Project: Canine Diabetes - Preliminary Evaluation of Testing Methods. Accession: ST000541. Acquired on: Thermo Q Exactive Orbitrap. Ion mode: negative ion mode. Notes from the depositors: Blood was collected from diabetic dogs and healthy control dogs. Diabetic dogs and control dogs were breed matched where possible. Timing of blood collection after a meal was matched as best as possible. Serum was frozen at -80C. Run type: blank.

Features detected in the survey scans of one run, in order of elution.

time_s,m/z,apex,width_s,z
39,468.8900,1.6e5,1,-
39,330.9059,1.5e5,2,-
39,264.9343,1.4e5,2,-
39,510.8834,1.2e5,1,-
39,580.8672,1.2e5,2,1
39,514.8597,1.1e5,2,1
39,722.8568,1.0e5,2,1
39,720.8419,9.2e4,1,-
39,602.8462,6.9e4,2,-
39,470.9257,6.8e4,3,-
39,348.8932,6.4e4,3,-
39,790.8453,6.2e4,1,-
39,129.9757,6.0e4,3,-
39,508.8696,6.0e4,2,-
39,670.8528,5.9e4,2,-
39,672.8603,5.8e4,1,-
39,534.8692,5.2e4,1,-
39,466.8819,5.2e4,2,-
39,694.8798,4.7e4,2,-
39,714.8304,4.6e4,2,-
39,396.8767,4.4e4,1,-
39,474.8963,4.4e4,2,-
39,322.9138,4.2e4,3,-
39,692.8378,4.1e4,1,-
39,530.8716,4.0e4,1,-
39,860.8475,4.0e4,1,-
39,858.8325,3.9e4,1,-
39,740.8455,3.7e4,1,-
39,113.9807,3.7e4,3,-
39,464.8661,3.6e4,2,-
39,532.8539,3.3e4,1,-
39,528.8510,3.2e4,1,-
39,804.8113,3.2e4,1,-
39,142.9962,2.9e4,1,-
39,600.8415,2.8e4,2,-
39,333.9398,2.8e4,1,-
39,854.8027,2.7e4,1,-
39,342.9522,2.6e4,2,-
39,624.8245,2.5e4,2,-
39,202.9695,1.5e5,4,-
39,380.9295,1.2e5,3,-
39,244.9286,1.1e5,4,-
39,336.9412,1.0e5,3,-
39,604.8752,1.0e5,2,-
39,664.8481,6.2e4,2,-
39,398.8936,5.3e4,2,-
39,206.9523,5.2e4,3,-
39,250.9423,5.1e4,3,-
39,196.9471,3.3e4,2,-
39,596.8366,2.8e4,2,-
39,390.9012,2.8e4,2,-
39,470.8936,2.8e4,2,-
39,300.9743,2.6e4,1,-
39,436.8477,2.5e4,2,-
39,186.9859,2.4e4,1,-
39,128.9597,1.6e5,2,-
39,262.9187,1.4e5,2,-
39,199.9812,8.7e4,3,-
39,155.9915,8.4e4,3,-
39,280.9059,7.5e4,3,-
39,462.8782,7.1e4,3,-
39,214.9340,5.2e4,4,-
39,460.8641,3.9e4,2,-
39,426.9246,3.9e4,3,-
39,574.8424,3.8e4,2,-
39,403.9151,3.1e4,2,-
39,172.9492,2.7e4,2,-
39,418.8794,2.4e4,2,-
40,216.9392,1.4e5,3,-
40,88.8990,5.6e4,2,-
40,324.8876,5.0e4,4,-
40,328.9156,4.9e4,2,-
40,100.9852,3.5e4,4,-
40,374.8876,3.5e4,4,-
40,370.9009,3.3e4,3,-
40,172.9701,1.1e5,4,-
40,89.0751,6.1e4,2,-
40,126.9440,6.0e4,3,-
40,352.9053,5.6e4,4,-
40,148.9438,1.4e5,4,-
40,256.9003,6.3e4,9,-
40,230.9757,5.8e4,4,-
40,89.0765,5.8e4,2,-
40,88.9010,4.7e4,2,-
40,144.9754,3.6e4,2,-
40,320.9247,3.4e4,2,-
40,260.9201,2.5e4,1,-
40,228.9028,2.5e4,2,-
40,164.9917,4.2e4,1,-
40,366.8603,4.2e4,2,-
40,258.9253,4.0e4,2,-
40,396.8956,3.2e4,2,-
40,322.8721,2.7e4,4,-
40,173.9653,2.7e4,4,-
40,184.9916,2.5e4,1,-
41,530.8802,6.2e4,2,-
41,118.9516,3.2e4,3,-
41,74.9612,3.2e4,2,-
41,229.9916,2.7e4,2,-
41,368.8989,2.6e4,1,-
41,137.9809,3.2e4,4,-
41,91.0262,2.5e4,47,-
41,216.9977,5.0e4,1,-
41,188.9329,3.4e4,17,-
41,219.9630,7.5e4,2,-
41,296.9406,6.3e4,2,1
41,119.9468,4.6e4,1,-
41,181.9822,4.1e4,1,-
41,360.8789,3.4e4,2,-
41,219.9976,2.7e4,1,-
41,145.9970,2.7e4,1,-
41,154.9630,2.6e4,1,-
41,278.9299,1.3e5,2,-
41,173.9573,1.3e5,2,-
41,300.9127,7.9e4,2,-
41,154.9471,5.9e4,2,-
41,233.9238,5.6e4,2,-
41,94.9803,4.7e4,3,-
41,240.9453,3.6e4,2,-
41,272.8826,3.1e4,2,-
41,308.9310,2.9e4,4,-
41,263.9530,2.7e4,2,-
41,104.0352,2.5e4,2,-
42,97.0040,1.2e5,3,-
42,370.8680,1.2e5,2,1
42,122.9755,5.3e4,2,-
42,478.8746,4.2e4,2,1
42,234.9213,4.0e4,2,-
42,364.8886,2.8e4,2,-
42,130.9572,2.6e4,3,-
42,279.9298,2.5e4,2,-
42,144.9917,2.5e4,3,-
42,115.0035,2.4e4,2,-
42,356.9071,1.3e5,2,1
42,100.9880,1.2e5,4,-
42,292.8911,1.1e5,2,-
42,148.9546,1.1e5,10,-
42,231.9552,1.1e5,3,-
42,288.9495,1.1e5,2,1
42,228.9411,9.9e4,3,-
42,311.9013,8.1e4,2,-
42,115.0148,6.4e4,17,-
42,312.8975,5.9e4,3,1
42,288.9086,5.6e4,2,-
42,117.0193,4.8e4,3,-
42,146.0095,4.6e4,2,-
42,248.9189,4.4e4,3,-
42,286.9505,4.2e4,2,-
42,138.0309,3.5e4,3,-
42,115.0401,3.5e4,4,-
42,280.9387,3.2e4,2,-
42,362.8809,2.6e4,1,-
42,293.8909,2.6e4,2,-
42,230.9556,1.2e5,3,-
42,286.9117,1.2e5,2,-
42,132.0302,1.0e5,25,-
42,209.9339,4.1e4,2,-
42,376.8943,3.4e4,2,-
42,101.0072,3.4e4,5,-
42,348.8757,3.2e4,2,-
42,430.8347,3.1e4,2,-
42,287.9529,2.6e4,2,-
42,89.0109,1.4e5,2,-
42,346.8779,6.3e4,2,-
42,102.9487,4.2e4,96,-
42,127.9990,2.9e4,4,-
43,222.9355,1.4e5,2,-
43,254.9394,2.9e4,2,-
43,116.0352,2.6e4,5,-
43,170.8333,5.0e4,4,-
43,229.9159,3.7e4,34,-
43,168.8362,2.8e4,5,-
43,120.0019,2.5e4,3,-
43,215.0327,7.0e4,3,-
43,255.8220,1.3e5,1,-
43,257.8191,1.2e5,1,-
43,179.0561,1.1e5,3,-
43,210.9720,9.1e4,1,-
43,225.0615,6.5e4,2,-
43,259.8160,3.7e4,1,-
43,138.9875,4.8e4,2,-
43,236.9684,4.4e4,1,-
43,156.8952,3.8e4,4,-
43,182.8965,3.4e4,5,-
44,92.0067,1.6e5,19,-
44,180.8810,6.4e4,4,-
44,280.9757,2.7e4,1,-
44,279.9803,2.7e4,2,-
44,230.8987,2.5e4,4,-
44,154.8984,6.5e4,2,-
44,252.9068,5.1e4,3,-
44,193.8155,3.7e4,2,-
44,205.8396,3.6e4,7,-
44,177.8450,3.0e4,1,-
44,207.8367,3.0e4,6,-
44,225.8458,2.8e4,1,-
44,162.9117,2.7e4,2,-
44,206.9836,2.7e4,2,-
44,123.0085,2.5e4,1,-
44,89.0747,1.6e5,2,-
